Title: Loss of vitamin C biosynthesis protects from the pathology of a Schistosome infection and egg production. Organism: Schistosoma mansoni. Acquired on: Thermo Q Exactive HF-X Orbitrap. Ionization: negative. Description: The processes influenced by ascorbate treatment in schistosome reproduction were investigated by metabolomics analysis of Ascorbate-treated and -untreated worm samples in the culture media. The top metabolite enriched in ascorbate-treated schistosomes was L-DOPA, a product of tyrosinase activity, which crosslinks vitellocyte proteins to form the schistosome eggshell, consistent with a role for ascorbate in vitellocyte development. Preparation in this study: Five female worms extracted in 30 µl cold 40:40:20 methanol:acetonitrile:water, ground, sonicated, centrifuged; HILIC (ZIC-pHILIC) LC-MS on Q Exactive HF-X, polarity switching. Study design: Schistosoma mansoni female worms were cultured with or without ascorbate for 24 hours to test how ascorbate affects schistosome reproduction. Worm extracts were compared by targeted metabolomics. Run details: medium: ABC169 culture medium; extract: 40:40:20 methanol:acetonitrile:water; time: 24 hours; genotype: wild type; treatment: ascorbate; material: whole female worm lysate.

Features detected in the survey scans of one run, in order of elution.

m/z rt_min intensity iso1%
246.146 8.21 1.4e5 -
137.996 8.21 1.2e5 -
239.067 8.21 9.1e4 -
686.149 8.21 9.0e4 -
172.062 8.21 8.5e4 -
168.028 8.23 1.1e6 -
146.013 8.23 7.3e5 -
146.078 8.23 7.0e5 -
315.081 8.23 5.0e5 -
146.042 8.23 4.0e5 -
437.097 8.23 2.8e5 -
184.002 8.23 2.5e5 -
146.041 8.23 2.4e5 -
228.049 8.23 2.0e5 -
147.043 8.23 1.8e5 -
375.019 8.23 1.6e5 -
497.093 8.23 1.5e5 -
353.037 8.23 1.3e5 -
331.055 8.23 1.2e5 -
79.957 8.23 1.1e5 -
137.967 8.23 9.1e4 -
227.165 8.23 8.6e4 -
191.020 8.25 7.4e5 -
404.105 8.25 4.8e5 20
343.098 8.25 4.4e5 -
99.045 8.25 2.2e5 -
139.007 8.25 2.0e5 -
337.063 8.25 2.0e5 -
581.134 8.25 1.6e5 -
265.019 8.25 1.4e5 -
523.060 8.25 1.3e5 -
266.005 8.25 1.3e5 -
158.970 8.25 1.1e5 -
303.084 8.25 1.0e5 -
213.088 8.25 9.3e4 -
215.056 8.25 9.3e4 -
247.094 8.27 1.1e6 11
147.030 8.27 4.2e5 -
170.997 8.27 3.0e5 -
337.078 8.27 2.3e5 -
179.014 8.27 2.0e5 -
295.094 8.27 1.8e5 -
343.092 8.27 1.2e5 -
320.011 8.27 1.2e5 -
121.039 8.27 1.2e5 -
94.030 8.27 9.1e4 -
280.104 8.27 8.6e4 -
74.025 8.29 7.1e5 -
650.215 8.29 1.8e5 -
188.056 8.29 1.6e5 -
301.066 8.29 1.3e5 -
245.067 8.29 9.6e4 -
250.031 8.29 9.1e4 -
203.023 8.29 8.8e4 -
230.013 8.31 2.0e6 9
194.906 8.31 2.8e5 -
119.059 8.31 1.5e5 -
155.038 8.31 1.0e5 -
157.994 8.31 9.2e4 -
199.072 8.33 2.0e5 -
258.921 8.33 1.3e5 -
88.025 8.33 1.0e5 -
202.072 8.33 9.9e4 -
235.954 8.33 9.8e4 -
133.027 8.33 9.8e4 -
134.047 8.35 1.4e6 -
154.012 8.35 3.2e5 -
287.050 8.35 2.8e5 -
134.866 8.35 1.2e5 -
251.989 8.35 8.3e4 -
101.061 8.37 2.1e6 -
236.015 8.37 1.3e5 -
305.996 8.37 9.8e4 -
247.040 8.37 9.4e4 -
247.971 8.37 9.2e4 -
428.027 8.38 8.0e5 15
487.100 8.38 4.3e5 17
170.833 8.38 3.8e5 -
547.121 8.38 2.7e5 -
168.836 8.38 2.5e5 -
172.830 8.38 2.2e5 -
232.925 8.38 1.8e5 -
209.934 8.38 1.6e5 -
175.061 8.38 1.2e5 -
356.104 8.38 1.2e5 -
658.181 8.38 1.0e5 -
636.200 8.40 1.3e6 26
326.111 8.40 2.5e5 -
472.159 8.40 1.4e5 -
429.058 8.40 1.1e5 -
113.061 8.40 8.4e4 -
208.935 8.42 1.4e6 -
210.932 8.42 5.0e5 -
132.032 8.42 3.2e5 -
173.957 8.42 1.4e5 -
248.024 8.42 1.4e5 -
170.046 8.42 1.3e5 -
101.061 8.44 2.2e6 -
566.157 8.44 2.9e5 -
286.912 8.44 1.3e5 -
202.036 8.44 1.2e5 -
181.010 8.44 1.0e5 -
218.067 8.46 1.0e6 -
185.057 8.46 4.2e5 -
134.036 8.48 5.7e5 -
259.141 8.48 1.5e5 -
499.204 8.48 1.3e5 -
273.157 8.48 1.1e5 -
557.080 8.48 9.1e4 -
326.049 8.48 8.8e4 -
239.017 8.50 2.0e6 6
217.030 8.50 1.5e6 -
329.031 8.50 1.4e6 8
74.025 8.50 7.7e5 -
232.130 8.50 3.3e5 -
111.008 8.50 2.2e5 -
450.173 8.50 2.0e5 -
260.999 8.50 1.6e5 -
743.186 8.50 1.4e5 -
151.061 8.50 9.2e4 -
174.041 8.52 1.0e6 8
165.058 8.52 7.1e5 -
357.104 8.52 4.8e5 15
164.012 8.52 3.9e5 -
265.083 8.52 2.5e5 -
121.054 8.52 2.1e5 -
283.105 8.52 1.9e5 -
127.897 8.52 1.2e5 -
296.038 8.52 9.5e4 -
661.160 8.52 9.2e4 -
186.041 8.52 8.9e4 -
615.155 8.54 1.3e6 24
374.157 8.54 7.2e5 18
266.940 8.54 4.3e5 -
119.037 8.54 2.9e5 -
192.988 8.54 2.8e5 -
173.093 8.54 1.4e5 -
109.041 8.54 1.3e5 -
247.094 8.56 2.2e6 8
188.963 8.56 9.3e5 -
74.025 8.56 7.2e5 -
361.007 8.56 6.5e5 -
237.092 8.56 5.0e5 -
224.166 8.56 1.6e5 -
313.053 8.56 1.1e5 -
116.928 8.56 1.1e5 -
457.194 8.56 1.1e5 -
565.188 8.56 1.1e5 -
291.049 8.58 1.8e6 7
147.030 8.58 8.6e5 -
221.012 8.58 4.2e5 -
87.010 8.58 2.7e5 -
158.989 8.58 1.4e5 -
170.057 8.58 1.3e5 -
178.051 8.58 1.2e5 -
564.119 8.58 1.1e5 -
283.192 8.58 1.0e5 -
269.089 8.58 8.8e4 -
154.062 8.59 1.9e6 12
179.011 8.59 1.6e6 7
179.061 8.59 1.1e6 22
282.034 8.59 7.8e5 -
179.099 8.59 7.1e5 -
161.049 8.59 4.5e5 -
645.186 8.59 2.3e5 -
179.042 8.59 2.1e5 -
334.126 8.59 2.0e5 -
248.973 8.59 1.6e5 -
360.011 8.59 1.5e5 -
161.008 8.59 1.5e5 -
787.200 8.59 1.3e5 -
255.157 8.59 1.2e5 -
339.200 8.59 1.0e5 -
77.827 8.59 8.4e4 -
300.049 8.61 1.8e6 7
164.980 8.61 1.2e6 -
141.019 8.61 1.0e6 -
165.022 8.61 7.8e5 -
113.024 8.61 7.4e5 -
165.015 8.61 7.1e5 -
261.059 8.61 6.3e5 -
547.168 8.61 5.9e5 -
359.120 8.61 5.7e5 -
159.030 8.61 5.0e5 -
111.009 8.61 3.8e5 -
260.024 8.61 3.2e5 -
188.056 8.61 2.4e5 -
443.141 8.61 2.1e5 -
317.110 8.61 1.8e5 -
658.231 8.61 1.8e5 -
275.125 8.61 1.7e5 -
173.046 8.61 1.6e5 -
157.006 8.61 1.4e5 -
546.172 8.61 1.4e5 -
282.157 8.61 1.2e5 -
162.020 8.61 9.9e4 -
102.028 8.61 9.7e4 -
202.026 8.61 9.6e4 -
99.009 8.63 1.1e6 -
258.038 8.63 9.3e5 -
134.036 8.63 8.8e5 -
691.212 8.63 7.3e5 32
382.101 8.63 6.6e5 -
225.423 8.63 3.2e5 -
121.026 8.63 2.7e5 -
177.041 8.63 2.6e5 -
165.030 8.63 2.3e5 -
205.053 8.63 2.3e5 -
585.165 8.63 2.0e5 -
225.062 8.63 2.0e5 -
284.029 8.63 1.8e5 -
165.004 8.63 1.8e5 -
300.492 8.63 1.6e5 -
308.099 8.63 1.6e5 -
123.009 8.63 1.5e5 -
481.096 8.63 1.4e5 -
309.171 8.63 1.3e5 -
406.902 8.63 1.2e5 -
185.155 8.63 1.1e5 -
77.884 8.63 9.9e4 -
563.183 8.65 1.7e6 24
117.019 8.65 1.4e6 -
165.015 8.65 9.8e5 -
152.047 8.65 9.6e5 -
197.040 8.65 9.2e5 -
239.147 8.65 8.5e5 -
97.029 8.65 5.5e5 -
145.051 8.65 3.1e5 -
215.067 8.65 2.8e5 -
95.014 8.65 2.2e5 -
215.091 8.65 2.1e5 -
242.052 8.65 2.0e5 -
171.041 8.65 1.9e5 -
277.033 8.65 1.8e5 -
690.215 8.65 1.8e5 -
212.075 8.65 1.8e5 -
285.271 8.65 1.7e5 -
83.014 8.65 1.6e5 -
129.092 8.65 1.6e5 -
405.102 8.65 1.6e5 -
596.020 8.65 1.4e5 -
222.062 8.65 1.4e5 -
599.150 8.65 1.3e5 -
185.082 8.65 1.1e5 -
165.059 8.67 1.7e6 9
290.100 8.67 7.0e5 -
465.123 8.67 5.4e5 -
1007.331 8.67 2.7e5 75
179.071 8.67 2.1e5 -
77.873 8.67 8.3e4 -
203.067 8.69 1.0e6 12
425.130 8.69 9.7e5 23
93.035 8.69 5.0e5 -
221.060 8.69 4.9e5 -
77.040 8.69 3.6e5 -
260.125 8.69 2.4e5 -
215.051 8.69 1.9e5 -
239.060 8.69 1.2e5 -
134.865 8.69 1.0e5 -
352.997 8.69 9.3e4 -
260.089 8.71 7.9e5 -
669.188 8.71 6.9e5 25
560.069 8.71 2.2e5 -
701.209 8.71 2.1e5 -
181.014 8.71 2.0e5 -
225.425 8.71 2.0e5 -
207.045 8.71 1.5e5 -
505.167 8.71 1.5e5 -
89.044 8.71 1.2e5 -
675.176 8.71 1.1e5 -
695.189 8.71 1.0e5 -
196.062 8.71 9.0e4 -
184.062 8.71 8.7e4 -
121.031 8.73 8.4e5 15
673.160 8.73 7.2e5 26
673.202 8.73 3.5e5 -
347.121 8.73 1.0e5 -
154.966 8.73 8.7e4 -
164.979 8.75 1.4e6 8
171.006 8.75 1.2e6 -
274.141 8.75 3.3e5 -
202.120 8.75 2.5e5 -
74.025 8.77 5.3e5 -
580.047 8.77 2.6e5 -
121.027 8.77 1.9e5 -
135.050 8.77 1.1e5 -
299.065 8.77 9.9e4 -
132.982 8.77 9.6e4 -
100.004 8.77 9.4e4 -
153.031 8.78 9.1e4 -
113.036 8.78 8.9e4 -
374.157 8.80 6.2e5 16
193.035 8.80 3.6e5 -
601.138 8.80 2.7e5 -
121.055 8.80 2.5e5 -
230.126 8.80 1.0e5 -
276.084 8.82 2.8e5 -
228.028 8.82 1.1e5 -
571.237 8.82 1.0e5 -
255.310 8.82 9.3e4 -
174.041 8.84 8.1e5 -
219.062 8.84 3.7e5 -
189.052 8.84 2.0e5 -
165.033 8.84 1.5e5 -
701.192 8.84 1.4e5 -
201.052 8.84 1.4e5 -
255.157 8.84 1.0e5 -
343.995 8.86 2.2e5 -
228.063 8.86 2.1e5 -
118.023 8.86 2.0e5 -
194.906 8.86 1.8e5 -
119.011 8.86 1.6e5 -
401.130 8.86 1.2e5 -
103.040 8.86 1.2e5 -
383.052 8.86 1.1e5 -
243.028 8.86 1.1e5 -
259.141 8.86 1.0e5 -
401.006 8.88 1.8e5 -
303.095 8.88 1.6e5 -
439.086 8.88 1.0e5 -
258.073 8.88 9.6e4 -
126.020 8.88 8.6e4 -
101.061 8.90 2.2e6 -
445.053 8.90 1.3e6 12
165.058 8.90 6.5e5 -
246.073 8.90 3.0e5 -
357.105 8.90 1.0e5 -
421.006 8.92 3.8e5 -
553.048 8.92 1.2e5 -
291.084 8.94 1.6e6 14
493.027 8.94 5.2e5 17
352.997 8.94 2.1e5 -
354.994 8.94 1.3e5 -
413.124 8.94 1.1e5 -
255.308 8.94 1.1e5 -
155.037 8.94 8.9e4 -
324.945 8.96 5.4e5 -
628.057 8.96 2.2e5 -
360.016 8.96 1.2e5 -
644.030 8.96 1.1e5 -
246.968 8.98 1.1e6 -
165.059 8.98 7.1e5 -
228.958 8.98 2.6e5 -
380.945 8.98 2.3e5 -
461.082 8.98 2.1e5 -
121.054 8.98 2.0e5 -
288.950 8.98 1.4e5 -
462.221 8.98 1.3e5 -
348.001 8.98 1.1e5 -
121.005 8.98 9.8e4 -
335.018 8.99 8.6e5 11
398.956 8.99 8.4e5 -
429.021 8.99 3.0e5 -
382.550 8.99 2.8e5 -
311.169 8.99 2.2e5 -
374.132 8.99 2.1e5 -
268.916 8.99 2.0e5 -
835.213 8.99 1.7e5 -
463.168 8.99 1.3e5 -
264.979 8.99 1.1e5 -
248.957 8.99 1.1e5 -
194.947 9.01 1.6e6 -
302.534 9.01 1.0e6 12
400.146 9.01 1.8e5 -
458.977 9.01 1.4e5 -
160.025 9.01 8.9e4 -
399.010 9.03 1.5e6 9
266.968 9.03 9.6e5 -
326.935 9.03 5.1e5 -
255.238 9.03 2.1e5 -
308.924 9.03 1.7e5 -
386.902 9.03 1.6e5 -
121.039 9.03 1.1e5 -
297.153 9.03 1.1e5 -
209.013 9.03 8.5e4 -
665.215 9.05 1.9e6 29
545.172 9.05 4.7e5 26
587.183 9.05 3.0e5 -
449.153 9.05 2.1e5 -
395.039 9.05 1.2e5 -
224.024 9.05 1.0e5 -
766.108 9.05 9.9e4 -
202.072 9.05 9.7e4 -
763.192 9.07 1.1e6 27
306.989 9.07 2.5e5 -
139.007 9.07 1.8e5 -
270.968 9.07 1.5e5 -
348.971 9.07 1.4e5 -
883.151 9.07 9.7e4 -
895.234 9.07 8.4e4 -
216.928 9.09 9.1e5 -
73.029 9.09 6.6e5 -
314.906 9.09 3.4e5 -
138.980 9.09 2.6e5 -
350.935 9.09 1.8e5 -
303.036 9.09 1.7e5 -
725.236 9.09 1.5e5 -
336.888 9.09 1.5e5 -
308.058 9.09 1.4e5 -
385.975 9.09 1.4e5 -
